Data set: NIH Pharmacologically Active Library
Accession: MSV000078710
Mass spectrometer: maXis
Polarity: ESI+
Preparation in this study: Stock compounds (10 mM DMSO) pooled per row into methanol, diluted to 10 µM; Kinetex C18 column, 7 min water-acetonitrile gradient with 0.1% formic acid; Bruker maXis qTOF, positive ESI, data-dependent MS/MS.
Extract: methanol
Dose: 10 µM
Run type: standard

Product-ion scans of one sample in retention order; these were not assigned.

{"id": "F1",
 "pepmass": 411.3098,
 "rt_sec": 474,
 "ms2": [[49.0169, 73], [107.0751, 72], [109.9154, 91], [122.1075, 61], [178.1196, 84], [184.1143, 78], [191.1783, 69], [197.1411, 78], [197.1718, 69], [217.1713, 63], [241.1871, 70], [271.1416, 64], [281.1799, 70], [328.1935, 64], [328.2620, 81], [349.3138, 77], [352.3596, 64], [355.2499, 73], [373.2929, 72], [391.1883, 100], [397.2504, 66], [408.4198, 69]]}

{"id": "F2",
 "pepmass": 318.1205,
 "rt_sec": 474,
 "ms2": [[97.1070, 11], [135.0747, 9], [141.0191, 15], [147.1590, 9], [148.1046, 9], [158.0918, 11], [163.1193, 10], [168.0392, 9], [174.0885, 16], [189.1199, 9], [204.0787, 9], [230.1494, 11], [260.0529, 15], [284.2007, 11], [285.2107, 11], [287.2318, 9], [288.2257, 10], [291.1864, 9], [299.9981, 10], [300.2278, 89], [301.2326, 68], [316.2625, 100]]}

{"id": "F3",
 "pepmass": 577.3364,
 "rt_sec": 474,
 "ms2": [[102.0925, 22], [168.1967, 31], [168.9360, 40], [170.9338, 26], [173.9577, 22], [222.9482, 27], [231.1518, 26], [240.9585, 100], [242.9560, 32], [259.7406, 30], [298.2322, 24], [331.1170, 25], [409.1433, 42], [409.1751, 41], [410.1402, 36], [427.2889, 24], [464.1418, 27], [469.3578, 28], [478.0173, 22], [498.2714, 25], [537.3931, 29], [574.2762, 27]]}

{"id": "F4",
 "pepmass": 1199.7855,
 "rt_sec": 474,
 "ms2": [[219.1722, 35], [220.1795, 13], [259.1699, 21], [323.7411, 12], [476.3087, 12], [537.3917, 100], [538.4166, 28], [539.4062, 28], [619.2838, 14], [664.6593, 11], [683.4272, 11], [685.4471, 20], [688.3950, 12], [702.3879, 16], [733.3218, 12], [854.3715, 13], [899.4875, 13], [900.6877, 13], [900.8431, 14], [969.6198, 13], [1183.5914, 11], [1197.7460, 23]]}

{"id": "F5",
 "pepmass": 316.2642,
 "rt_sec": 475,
 "ms2": [[96.8815, 4], [123.9974, 4], [165.0519, 4], [175.1033, 4], [176.1064, 4], [183.1001, 4], [184.1844, 4], [201.1209, 4], [230.1552, 15], [236.1259, 5], [240.9923, 5], [243.1632, 4], [245.1730, 4], [246.1831, 6], [258.1861, 4], [270.1870, 4], [271.1932, 4], [286.2130, 9], [300.2306, 60], [301.2336, 26], [302.2372, 5], [316.2620, 100]]}

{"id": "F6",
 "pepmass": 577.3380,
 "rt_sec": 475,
 "ms2": [[165.0979, 14], [174.1021, 16], [188.9458, 17], [189.1663, 19], [220.1438, 15], [240.9593, 100], [241.9602, 20], [242.9555, 93], [244.9480, 26], [275.1133, 16], [322.7032, 16], [340.2370, 19], [409.1455, 35], [410.1451, 19], [411.1430, 31], [412.1577, 16], [521.2196, 16], [521.2605, 15], [535.3876, 16], [539.3255, 19], [575.3817, 18], [577.3313, 33]]}

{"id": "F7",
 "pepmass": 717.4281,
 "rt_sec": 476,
 "ms2": [[107.0833, 11], [150.0950, 14], [153.0207, 11], [180.9357, 11], [195.1590, 11], [203.0279, 11], [242.8033, 13], [246.1519, 11], [259.9073, 12], [282.8778, 12], [306.1310, 16], [383.2725, 11], [441.2109, 29], [443.2330, 14], [497.2756, 100], [498.2812, 48], [548.3372, 13], [657.4281, 11], [661.3708, 11], [663.3614, 11], [674.4496, 12], [715.4924, 12]]}

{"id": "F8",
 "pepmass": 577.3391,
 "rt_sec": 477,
 "ms2": [[123.1169, 17], [154.0541, 16], [168.9318, 43], [170.9328, 15], [175.0515, 16], [186.9460, 42], [222.9483, 15], [240.9584, 100], [241.9623, 16], [242.9597, 49], [275.1053, 19], [285.1488, 16], [337.2625, 16], [372.1631, 17], [409.1489, 22], [411.1467, 33], [441.4715, 16], [529.3900, 16], [534.3981, 17], [575.3268, 23], [575.3772, 26], [577.3362, 38]]}

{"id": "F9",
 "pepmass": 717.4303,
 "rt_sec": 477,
 "ms2": [[151.1068, 7], [177.1460, 8], [185.1311, 7], [193.1526, 8], [195.8659, 9], [220.1586, 7], [309.1613, 7], [364.2383, 7], [395.0794, 8], [418.0737, 7], [441.2039, 12], [442.2151, 7], [487.6961, 7], [497.2746, 100], [498.2802, 37], [499.2790, 12], [501.2704, 7], [517.3191, 7], [544.3689, 9], [679.5198, 7], [684.0881, 8], [717.4276, 7]]}

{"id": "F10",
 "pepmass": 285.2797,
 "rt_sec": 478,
 "ms2": [[85.9901, 41], [103.1147, 40], [116.0566, 38], [132.0796, 49], [141.9732, 45], [160.1107, 52], [169.0858, 56], [171.8064, 58], [172.1066, 45], [182.0915, 40], [184.1085, 49], [185.1138, 43], [196.1000, 40], [196.9761, 63], [198.1175, 100], [212.1380, 46], [213.1045, 44], [222.1328, 42], [224.1457, 49], [255.1418, 44], [268.2096, 48], [273.1181, 40]]}

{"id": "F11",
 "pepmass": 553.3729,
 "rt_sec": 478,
 "ms2": [[108.0846, 48], [117.9621, 45], [121.1020, 46], [179.1011, 48], [202.1355, 45], [225.1660, 46], [284.2614, 46], [299.3468, 45], [314.1967, 48], [338.2501, 51], [347.8607, 60], [355.0622, 51], [425.2341, 49], [451.3751, 54], [481.1642, 65], [525.3218, 47], [551.3083, 61], [551.3226, 72], [551.3588, 73], [551.3802, 75], [551.3951, 100], [551.6133, 80]]}

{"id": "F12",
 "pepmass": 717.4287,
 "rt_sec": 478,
 "ms2": [[138.1010, 16], [196.1473, 12], [196.9454, 13], [210.2316, 12], [264.8745, 13], [322.1992, 13], [324.2067, 14], [371.2498, 16], [441.2076, 15], [455.2076, 15], [460.2520, 12], [483.3760, 12], [494.3071, 12], [497.2769, 100], [498.2862, 40], [505.3471, 13], [547.3403, 12], [562.8384, 12], [590.3708, 13], [714.4130, 13], [714.4946, 22], [715.4702, 23]]}

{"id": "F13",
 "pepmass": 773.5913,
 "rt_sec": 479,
 "ms2": [[110.9130, 10], [163.1098, 12], [173.1212, 10], [176.0905, 10], [177.1089, 11], [219.1724, 100], [220.1143, 10], [220.1727, 20], [249.1193, 16], [273.1115, 9], [283.0854, 11], [291.1797, 11], [359.3394, 10], [397.2067, 11], [427.2805, 10], [537.3782, 9], [569.8677, 10], [670.4444, 12], [705.4082, 9], [771.2214, 9], [771.5770, 13], [773.5842, 34]]}

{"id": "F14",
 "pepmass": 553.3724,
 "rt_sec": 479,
 "ms2": [[133.0811, 20], [141.1443, 20], [171.0377, 24], [173.1369, 22], [204.1952, 17], [240.1033, 19], [268.2618, 18], [290.1404, 20], [309.3643, 24], [352.1242, 23], [356.2258, 19], [412.3226, 25], [447.3415, 20], [460.3459, 30], [503.3311, 24], [510.3781, 51], [512.3737, 23], [550.2545, 19], [550.6292, 23], [551.3298, 100], [551.4250, 54], [551.4993, 22]]}

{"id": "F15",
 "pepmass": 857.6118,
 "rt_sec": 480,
 "ms2": [[182.1963, 21], [190.9499, 20], [220.9892, 22], [222.9881, 23], [230.9974, 28], [241.0943, 22], [243.1248, 21], [246.1144, 20], [263.0259, 22], [329.1000, 43], [329.2181, 27], [330.1108, 20], [340.0572, 20], [433.3044, 20], [510.3753, 21], [592.4085, 20], [754.5476, 24], [755.5005, 100], [756.4990, 64], [757.5102, 47], [813.5951, 20], [855.5998, 30]]}

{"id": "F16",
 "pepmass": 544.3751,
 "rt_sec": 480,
 "ms2": [[121.0956, 65], [146.9731, 58], [156.0791, 76], [162.9322, 86], [172.9275, 59], [174.0207, 64], [182.9385, 69], [209.9780, 59], [220.9715, 64], [230.9928, 100], [236.9463, 65], [250.9592, 62], [263.0292, 64], [305.0975, 59], [357.1505, 72], [359.3544, 62], [360.1774, 66], [377.2874, 59], [385.3679, 68], [474.2993, 64], [541.2247, 66], [542.4556, 89]]}

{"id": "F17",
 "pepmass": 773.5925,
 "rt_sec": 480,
 "ms2": [[101.0594, 16], [149.9000, 18], [181.9492, 16], [193.1400, 19], [219.1715, 100], [219.9814, 17], [239.1450, 24], [285.0311, 16], [291.0744, 20], [305.1864, 18], [359.1771, 16], [385.2780, 16], [453.2783, 33], [472.0696, 19], [497.2784, 16], [509.3416, 18], [537.3870, 34], [553.3731, 17], [600.3704, 19], [716.5192, 20], [748.5237, 18], [773.5862, 61]]}

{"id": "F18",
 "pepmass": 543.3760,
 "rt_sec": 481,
 "ms2": [[107.0792, 39], [134.9452, 40], [136.9387, 39], [147.1131, 38], [162.9348, 36], [163.1474, 36], [164.9400, 37], [220.9840, 69], [229.2010, 47], [230.9932, 46], [232.0059, 48], [234.9583, 87], [252.9750, 40], [278.2505, 41], [286.7307, 39], [329.1050, 45], [331.1183, 40], [404.1471, 52], [537.2039, 47], [540.3939, 100], [541.4064, 52], [541.4356, 65]]}

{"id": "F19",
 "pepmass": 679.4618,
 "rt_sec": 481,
 "ms2": [[122.1030, 51], [163.0863, 52], [163.1066, 70], [165.0852, 53], [233.1533, 51], [294.8185, 58], [297.9473, 52], [325.2828, 60], [334.0426, 70], [371.2307, 50], [483.2973, 50], [489.7906, 72], [496.2829, 52], [511.2751, 52], [567.3162, 82], [608.4052, 72], [623.3954, 66], [636.4899, 52], [676.4338, 76], [677.4511, 100], [677.4683, 98], [677.5336, 58]]}

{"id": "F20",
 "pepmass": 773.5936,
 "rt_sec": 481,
 "ms2": [[54.0274, 27], [117.1011, 20], [144.0822, 21], [180.0026, 20], [180.9813, 27], [203.1425, 35], [219.1737, 100], [299.0508, 22], [299.2126, 19], [305.1847, 20], [316.1225, 19], [373.2160, 21], [401.1995, 19], [437.2744, 19], [470.3199, 18], [479.2540, 20], [537.3798, 18], [538.3951, 22], [551.3243, 18], [555.4447, 20], [612.4031, 21], [773.5873, 46]]}

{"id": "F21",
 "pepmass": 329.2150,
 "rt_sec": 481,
 "ms2": [[98.9139, 57], [98.9753, 45], [105.0703, 58], [116.9246, 50], [130.9133, 60], [134.9521, 53], [143.0020, 47], [147.0021, 52], [153.0175, 45], [160.9217, 45], [162.9362, 100], [164.1046, 46], [164.9254, 50], [178.9350, 59], [180.9433, 46], [187.0208, 48], [220.0021, 51], [223.1218, 52], [232.1757, 46], [252.9655, 49], [273.0407, 50], [301.1714, 52]]}

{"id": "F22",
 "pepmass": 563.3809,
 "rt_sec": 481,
 "ms2": [[48.9347, 15], [104.0222, 17], [144.0942, 23], [144.9628, 20], [161.0288, 16], [173.0794, 17], [173.1163, 17], [174.1231, 15], [175.1516, 17], [203.1244, 18], [336.2252, 17], [349.2245, 15], [385.2547, 19], [388.2413, 25], [489.7950, 16], [495.3034, 15], [523.3818, 16], [523.4232, 17], [560.3898, 16], [560.8665, 17], [561.3832, 37], [563.3754, 100]]}

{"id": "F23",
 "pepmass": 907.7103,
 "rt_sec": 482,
 "ms2": [[393.2943, 11], [394.2956, 5], [537.3925, 100], [538.3962, 29], [539.3942, 10]]}

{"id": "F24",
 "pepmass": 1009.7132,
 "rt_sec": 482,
 "ms2": [[495.2969, 33], [496.3006, 15], [537.3931, 100], [538.3950, 33], [539.3945, 12]]}

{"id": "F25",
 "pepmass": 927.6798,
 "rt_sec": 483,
 "ms2": [[413.2632, 8], [537.3922, 100], [538.3958, 38], [539.3977, 12], [540.3956, 3]]}

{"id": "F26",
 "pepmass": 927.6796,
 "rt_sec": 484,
 "ms2": [[413.2628, 6], [537.3934, 100], [538.3956, 24], [539.3920, 11]]}

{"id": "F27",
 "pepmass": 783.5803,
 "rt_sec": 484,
 "ms2": [[189.0142, 5], [281.1723, 3], [301.1390, 12], [302.1391, 5], [393.2949, 100], [394.2949, 20], [395.2960, 4], [413.2626, 50], [414.2639, 17], [415.2700, 4]]}

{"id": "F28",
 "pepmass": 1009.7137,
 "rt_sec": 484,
 "ms2": [[113.1334, 4], [145.0107, 4], [165.1695, 4], [194.1648, 4], [205.1206, 3], [244.0392, 4], [256.1697, 3], [429.1216, 4], [494.7852, 4], [495.2976, 38], [496.2981, 10], [497.2937, 6], [498.2401, 3], [535.0193, 4], [537.2592, 4], [537.3920, 100], [538.0206, 4], [538.3972, 35], [539.3914, 8], [540.4110, 5], [552.3155, 4], [808.0154, 3]]}

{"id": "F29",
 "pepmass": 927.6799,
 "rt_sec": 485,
 "ms2": [[413.2654, 10], [537.3915, 100], [538.3950, 48], [539.3931, 11], [540.3892, 5]]}

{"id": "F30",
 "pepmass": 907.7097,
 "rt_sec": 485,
 "ms2": [[168.0857, 5], [267.2067, 5], [293.1101, 9], [299.1575, 6], [305.0525, 6], [369.1857, 5], [383.7483, 6], [391.2513, 5], [391.2882, 6], [392.7212, 5], [393.2924, 9], [441.2165, 5], [483.4681, 6], [527.2947, 7], [537.1901, 5], [537.3929, 100], [537.4863, 5], [538.3949, 38], [539.4066, 16], [750.4911, 5], [819.4222, 5], [906.1379, 5]]}

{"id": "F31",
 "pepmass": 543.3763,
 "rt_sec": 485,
 "ms2": [[87.9223, 33], [109.1010, 32], [157.0180, 33], [162.9356, 47], [166.9342, 34], [180.9464, 76], [190.9473, 33], [204.9849, 35], [211.9816, 33], [218.9949, 58], [222.9666, 35], [231.0006, 60], [247.2431, 33], [258.2287, 38], [261.0361, 42], [277.0698, 33], [329.1049, 45], [331.1087, 51], [333.1073, 38], [540.3914, 100], [541.3832, 43], [541.4443, 35]]}

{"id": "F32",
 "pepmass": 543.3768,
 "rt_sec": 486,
 "ms2": [[121.1022, 39], [133.0949, 39], [138.8951, 40], [149.1383, 43], [162.9339, 56], [164.9302, 58], [164.9573, 66], [178.9307, 40], [180.9495, 40], [189.1636, 42], [190.9454, 40], [206.9548, 46], [231.2183, 42], [234.9621, 41], [240.1619, 40], [261.0518, 39], [411.2484, 43], [414.8931, 42], [509.1489, 41], [540.4004, 100], [541.3868, 54], [541.4594, 72]]}

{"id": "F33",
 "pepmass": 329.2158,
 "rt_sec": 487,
 "ms2": [[98.0212, 19], [116.9224, 31], [117.9340, 19], [131.0009, 22], [144.9364, 25], [146.9360, 28], [148.0707, 19], [150.0902, 20], [160.9531, 21], [162.9360, 31], [180.9456, 100], [182.9359, 26], [190.9390, 34], [194.9228, 22], [213.8813, 21], [216.1400, 20], [230.1603, 19], [230.9884, 20], [258.1842, 21], [271.0334, 20], [298.7892, 26], [314.2496, 32]]}

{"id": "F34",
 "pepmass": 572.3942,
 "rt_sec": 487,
 "ms2": [[114.0897, 37], [133.8814, 21], [143.0115, 21], [144.0201, 22], [147.1179, 23], [152.0645, 22], [194.1316, 21], [202.1283, 25], [240.9563, 40], [248.1076, 21], [292.1281, 21], [306.1276, 30], [347.1706, 22], [399.2443, 23], [409.1417, 30], [477.5082, 22], [501.5378, 22], [512.3675, 30], [529.4174, 23], [569.3833, 26], [569.4461, 25], [572.3900, 100]]}

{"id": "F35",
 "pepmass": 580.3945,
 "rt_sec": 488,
 "ms2": [[106.0629, 7], [107.0735, 7], [122.0947, 100], [123.0933, 15], [123.1190, 5], [124.0859, 23], [125.0879, 10], [168.9386, 7], [188.9418, 4], [223.2435, 4], [240.9572, 11], [241.9572, 4], [242.9539, 12], [244.9416, 4], [291.1165, 5], [347.1782, 6], [353.0835, 4], [409.1422, 4], [411.1471, 6], [412.1518, 4], [416.7476, 4], [577.3326, 4]]}

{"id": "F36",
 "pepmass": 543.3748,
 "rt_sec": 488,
 "ms2": [[99.1079, 48], [116.9361, 36], [121.0911, 33], [134.9382, 60], [153.0182, 34], [162.9329, 57], [171.0271, 34], [180.9492, 51], [211.0926, 34], [215.1227, 33], [219.0012, 69], [222.9433, 34], [230.9973, 45], [231.9603, 38], [247.0246, 34], [252.9657, 37], [265.0556, 59], [373.1839, 34], [377.1961, 34], [387.2063, 37], [540.3984, 100], [543.3813, 82]]}

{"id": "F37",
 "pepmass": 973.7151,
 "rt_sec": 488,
 "ms2": [[115.0180, 12], [143.0144, 44], [161.0237, 9], [235.0498, 18], [291.1098, 31], [329.2128, 39], [347.1743, 100], [348.1780, 34], [377.1814, 9], [403.2332, 32], [404.2396, 16], [459.2978, 27], [460.2956, 12], [481.2824, 45], [482.2870, 35], [483.2865, 13], [511.2924, 95], [512.2956, 73], [513.3063, 16], [515.4110, 15], [516.4215, 10], [537.3903, 10]]}

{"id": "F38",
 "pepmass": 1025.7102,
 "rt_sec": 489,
 "ms2": [[511.2921, 15], [512.2950, 5], [537.3938, 100], [538.3964, 26], [539.3942, 9]]}

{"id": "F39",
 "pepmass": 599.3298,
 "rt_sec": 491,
 "ms2": [[57.9361, 9], [95.0856, 7], [108.0792, 13], [109.0750, 12], [117.0903, 7], [134.0956, 7], [147.1169, 7], [191.1810, 7], [196.1696, 7], [203.0818, 7], [244.2041, 8], [265.0797, 10], [278.0911, 7], [321.1398, 8], [361.0619, 8], [377.1807, 13], [454.3697, 6], [475.3924, 7], [481.2865, 7], [528.4423, 6], [597.4993, 10], [599.3221, 100]]}

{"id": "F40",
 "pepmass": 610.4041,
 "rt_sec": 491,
 "ms2": [[110.0698, 10], [122.0946, 100], [123.0935, 21], [124.0851, 23], [132.1025, 11], [242.2515, 13], [269.0124, 13], [307.1696, 10], [312.2170, 10], [358.0690, 11], [367.0432, 10], [400.9841, 11], [412.4196, 10], [433.2523, 20], [442.2622, 13], [479.2665, 29], [515.3290, 11], [539.4435, 11], [566.4329, 12], [575.3737, 14], [608.3326, 12], [608.4345, 10]]}

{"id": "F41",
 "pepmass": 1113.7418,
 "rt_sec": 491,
 "ms2": [[324.0884, 5], [411.2725, 4], [428.7630, 4], [523.5351, 4], [525.4268, 4], [537.3954, 20], [538.3898, 14], [539.3781, 4], [576.3289, 4], [593.6009, 4], [596.4849, 4], [598.2751, 5], [599.2231, 4], [599.3224, 100], [599.3866, 6], [600.3225, 43], [601.3275, 17], [602.3380, 4], [603.3979, 7], [987.3387, 4], [1089.7640, 5], [1113.7524, 5]]}

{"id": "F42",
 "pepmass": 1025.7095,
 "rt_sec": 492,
 "ms2": [[133.0353, 6], [137.1368, 5], [147.1084, 5], [173.1292, 6], [206.1883, 5], [208.1881, 5], [226.9378, 5], [311.2439, 5], [344.0220, 5], [379.8903, 5], [507.2924, 11], [508.2994, 7], [509.6072, 6], [511.2909, 17], [512.2947, 7], [537.3934, 100], [537.9940, 7], [538.3972, 51], [539.3986, 16], [540.3995, 10], [632.4295, 7], [896.5892, 6]]}

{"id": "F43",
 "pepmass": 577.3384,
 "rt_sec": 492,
 "ms2": [[165.0034, 15], [168.9384, 21], [186.9456, 18], [200.9997, 13], [222.9494, 13], [240.9556, 100], [241.9572, 20], [242.9629, 24], [259.0532, 24], [337.0929, 22], [346.0443, 14], [393.1588, 45], [393.2027, 13], [409.1429, 48], [411.1396, 20], [449.2199, 32], [450.2221, 27], [465.2034, 19], [505.2815, 16], [506.2876, 16], [575.3829, 14], [577.3322, 15]]}

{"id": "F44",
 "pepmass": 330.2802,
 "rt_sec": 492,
 "ms2": [[118.9218, 3], [134.9499, 4], [181.0537, 4], [182.9459, 4], [186.8985, 4], [200.1315, 4], [217.1479, 5], [230.1489, 6], [231.1617, 4], [242.1557, 4], [244.1607, 4], [245.1780, 6], [252.8422, 4], [288.1245, 4], [294.8665, 4], [300.2280, 22], [305.1892, 5], [314.2449, 40], [315.2487, 29], [316.2470, 10], [317.2526, 5], [330.2777, 100]]}

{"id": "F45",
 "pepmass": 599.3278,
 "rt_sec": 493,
 "ms2": [[122.0943, 49], [138.1316, 48], [159.1101, 48], [211.0033, 48], [227.9524, 67], [231.9576, 49], [235.0416, 56], [265.0605, 48], [271.2336, 57], [310.1422, 67], [311.3071, 51], [353.1673, 62], [423.6558, 56], [491.2104, 49], [510.8435, 70], [517.3557, 62], [533.0742, 50], [557.7930, 54], [596.3995, 51], [596.5277, 61], [597.5144, 79], [599.3303, 100]]}

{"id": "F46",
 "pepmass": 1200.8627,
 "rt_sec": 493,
 "ms2": [[223.1398, 4], [302.2537, 4], [322.9324, 4], [369.2127, 3], [410.9298, 3], [458.2434, 3], [507.2061, 3], [514.5842, 3], [527.5510, 4], [537.0981, 3], [537.1904, 4], [537.3908, 100], [538.3922, 26], [539.3932, 13], [540.3942, 5], [542.3928, 3], [685.4359, 17], [686.4472, 11], [687.4354, 5]]}

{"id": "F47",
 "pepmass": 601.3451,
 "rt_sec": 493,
 "ms2": [[127.1380, 2], [178.9976, 2], [195.1149, 2], [217.1687, 2], [291.1056, 2], [299.1752, 2], [326.8540, 2], [373.8668, 2], [391.6693, 2], [430.1993, 2], [483.5126, 2], [495.2954, 2], [499.5971, 2], [537.3995, 5], [561.4091, 2], [583.3247, 3], [597.4928, 2], [598.6026, 2], [599.3289, 3], [599.4669, 2], [599.5233, 3], [601.3397, 100]]}

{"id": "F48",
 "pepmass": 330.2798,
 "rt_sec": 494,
 "ms2": [[91.0555, 5], [106.0644, 5], [120.0882, 6], [163.1171, 5], [176.0935, 6], [176.1147, 6], [180.9468, 5], [183.9498, 5], [190.1124, 5], [224.9753, 5], [236.9559, 6], [237.7379, 5], [240.2765, 10], [258.1715, 8], [270.1892, 6], [273.1931, 6], [274.2194, 7], [275.8821, 6], [300.2310, 14], [314.2475, 55], [315.2529, 21], [330.2762, 100]]}

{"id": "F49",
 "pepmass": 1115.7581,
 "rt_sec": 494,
 "ms2": [[537.3916, 53], [538.3958, 17], [601.3412, 100], [602.3429, 38], [603.3495, 10]]}

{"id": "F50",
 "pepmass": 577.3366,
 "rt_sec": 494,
 "ms2": [[168.9354, 29], [186.9452, 18], [240.9568, 84], [242.9570, 89], [259.0510, 22], [315.1136, 34], [316.1145, 23], [337.0941, 57], [371.1724, 20], [393.1594, 48], [394.1687, 19], [409.1464, 21], [410.1433, 29], [411.1463, 21], [449.2198, 100], [450.2195, 27], [505.2830, 96], [506.2937, 32], [557.4834, 16], [575.3635, 19], [575.4074, 16], [577.3381, 41]]}

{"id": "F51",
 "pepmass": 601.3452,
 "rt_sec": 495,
 "ms2": [[133.0996, 4], [154.1210, 4], [175.1491, 4], [213.1222, 4], [226.9588, 5], [235.0508, 5], [301.2303, 4], [407.8732, 4], [447.4557, 4], [465.4338, 4], [471.3050, 5], [537.3904, 9], [547.8160, 5], [564.4126, 4], [566.5093, 4], [568.5625, 5], [583.3307, 6], [598.3813, 5], [598.5132, 4], [599.3215, 6], [599.5446, 4], [601.3414, 100]]}

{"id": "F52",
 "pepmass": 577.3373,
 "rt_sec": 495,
 "ms2": [[101.0215, 16], [133.0927, 16], [142.9973, 16], [145.0995, 16], [170.9323, 22], [182.9415, 16], [188.9436, 27], [196.9568, 17], [229.1199, 19], [240.9581, 100], [242.9590, 35], [393.1660, 20], [409.1428, 29], [411.1440, 32], [449.2238, 28], [469.4704, 16], [505.2759, 31], [505.3358, 18], [531.8066, 17], [560.4805, 16], [575.3719, 19], [577.3373, 25]]}

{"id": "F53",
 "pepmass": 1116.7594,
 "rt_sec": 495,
 "ms2": [[232.2942, 12], [259.1687, 18], [395.1866, 12], [425.3495, 13], [434.3206, 13], [450.1754, 14], [471.2445, 17], [479.2762, 14], [537.3944, 66], [538.3881, 22], [544.3757, 11], [557.4406, 13], [599.3400, 16], [600.4833, 12], [601.3424, 100], [601.4396, 15], [602.3463, 39], [602.4065, 15], [603.3558, 20], [607.3065, 12], [765.4459, 11], [856.9224, 12]]}

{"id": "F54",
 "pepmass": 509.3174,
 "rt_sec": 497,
 "ms2": [[141.0564, 10], [153.1144, 8], [155.0787, 7], [173.1656, 7], [215.1376, 7], [217.1596, 7], [239.1360, 8], [252.1685, 7], [276.7751, 7], [287.1927, 7], [306.9188, 7], [314.2816, 8], [321.3712, 7], [351.7361, 8], [363.7980, 10], [376.2717, 7], [403.9833, 8], [469.3816, 7], [489.8129, 8], [507.3261, 35], [507.3789, 7], [509.3126, 100]]}

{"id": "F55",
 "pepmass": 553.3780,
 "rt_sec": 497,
 "ms2": [[120.0532, 27], [121.1005, 24], [134.1027, 26], [142.0553, 26], [187.1489, 27], [248.2771, 29], [270.1921, 31], [298.3451, 28], [299.3385, 40], [313.1887, 23], [409.2168, 26], [445.2394, 24], [449.3986, 27], [499.2273, 24], [509.3128, 100], [510.2768, 30], [510.3175, 47], [511.2710, 25], [550.6219, 83], [551.3528, 33], [551.4201, 41], [551.6259, 73]]}

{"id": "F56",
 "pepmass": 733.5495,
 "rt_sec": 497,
 "ms2": [[220.9243, 6], [239.1145, 6], [271.2040, 6], [278.1776, 7], [279.2376, 7], [353.2309, 6], [401.2356, 7], [404.1153, 8], [440.6734, 7], [447.2619, 8], [467.2303, 8], [481.4791, 6], [498.2716, 6], [529.5735, 6], [532.5595, 7], [535.1625, 7], [633.4059, 7], [692.3962, 9], [731.5122, 7], [731.8236, 7], [731.9869, 7], [733.5447, 100]]}

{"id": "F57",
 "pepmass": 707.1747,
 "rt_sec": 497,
 "ms2": [[149.0387, 9], [153.0824, 9], [207.0246, 9], [222.0915, 9], [223.0621, 12], [225.0474, 15], [281.0550, 13], [282.0485, 12], [286.9938, 9], [343.9961, 9], [344.0220, 9], [356.0646, 18], [357.0654, 13], [358.0683, 10], [359.0313, 14], [360.0191, 10], [537.3900, 12], [551.3387, 9], [607.3926, 9], [647.3627, 11], [705.4860, 11], [707.1653, 100]]}

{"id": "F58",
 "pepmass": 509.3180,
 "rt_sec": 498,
 "ms2": [[110.1095, 24], [122.0921, 24], [155.0662, 20], [156.0717, 23], [171.0950, 23], [214.8106, 23], [222.8603, 22], [232.7797, 19], [240.1620, 21], [241.1986, 22], [281.1565, 19], [318.7964, 19], [336.8021, 19], [355.1899, 20], [367.1806, 19], [467.3592, 22], [480.2829, 23], [496.8684, 25], [506.3357, 25], [507.3369, 30], [507.3777, 32], [509.3115, 100]]}

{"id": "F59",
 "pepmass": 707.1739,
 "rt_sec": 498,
 "ms2": [[149.0401, 12], [167.0499, 7], [205.1056, 7], [207.0315, 14], [224.0713, 8], [226.0553, 13], [267.9996, 12], [285.0060, 7], [286.0150, 9], [301.0515, 9], [341.0270, 8], [343.0140, 11], [356.0632, 8], [358.0804, 11], [361.0280, 7], [463.3018, 7], [611.3840, 8], [703.4847, 9], [704.4731, 9], [705.4678, 10], [705.5051, 12], [707.1697, 100]]}

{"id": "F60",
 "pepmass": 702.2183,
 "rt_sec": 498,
 "ms2": [[207.0287, 31], [223.0596, 39], [224.0586, 26], [225.0443, 41], [266.9942, 33], [267.9988, 22], [281.0498, 76], [285.0122, 21], [287.0019, 21], [299.0566, 100], [300.0585, 43], [324.9823, 23], [341.0152, 32], [342.0109, 26], [342.9983, 23], [355.0682, 67], [356.0707, 24], [357.0646, 24], [359.0278, 33], [361.3246, 28], [430.0894, 24], [589.3054, 31]]}

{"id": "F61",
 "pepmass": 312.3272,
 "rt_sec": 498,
 "ms2": [[92.0550, 83], [106.8590, 83], [149.1747, 68], [181.0938, 67], [185.1149, 95], [186.1291, 63], [189.1500, 57], [192.9769, 52], [193.1096, 80], [198.1232, 50], [200.1990, 75], [209.1080, 65], [212.1091, 58], [212.1323, 57], [224.1407, 100], [250.1402, 53], [253.1840, 60], [255.1896, 58], [256.2526, 62], [280.1096, 58], [296.0912, 75], [300.1602, 55]]}

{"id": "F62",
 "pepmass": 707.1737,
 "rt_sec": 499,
 "ms2": [[149.1382, 46], [156.0915, 50], [159.9596, 52], [193.0763, 52], [214.1634, 60], [223.0593, 54], [225.0481, 51], [226.0661, 55], [241.0973, 46], [255.2307, 56], [357.0683, 59], [359.0299, 53], [380.7516, 65], [487.2476, 47], [507.3849, 47], [527.3583, 50], [545.3676, 68], [650.4244, 48], [663.4559, 48], [705.4894, 86], [705.5467, 89], [707.1659, 100]]}

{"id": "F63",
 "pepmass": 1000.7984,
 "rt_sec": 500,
 "ms2": [[251.0462, 8], [283.0482, 8], [311.0048, 8], [439.2043, 15], [440.1948, 14], [495.2634, 60], [496.2604, 26], [496.2651, 21], [537.3978, 16], [551.3264, 57], [551.4269, 9], [552.3246, 17], [607.3892, 83], [608.3919, 29], [609.3748, 16], [609.4082, 9], [663.3254, 11], [663.4523, 100], [664.4515, 53], [665.4597, 15], [937.5893, 10], [939.5766, 14]]}
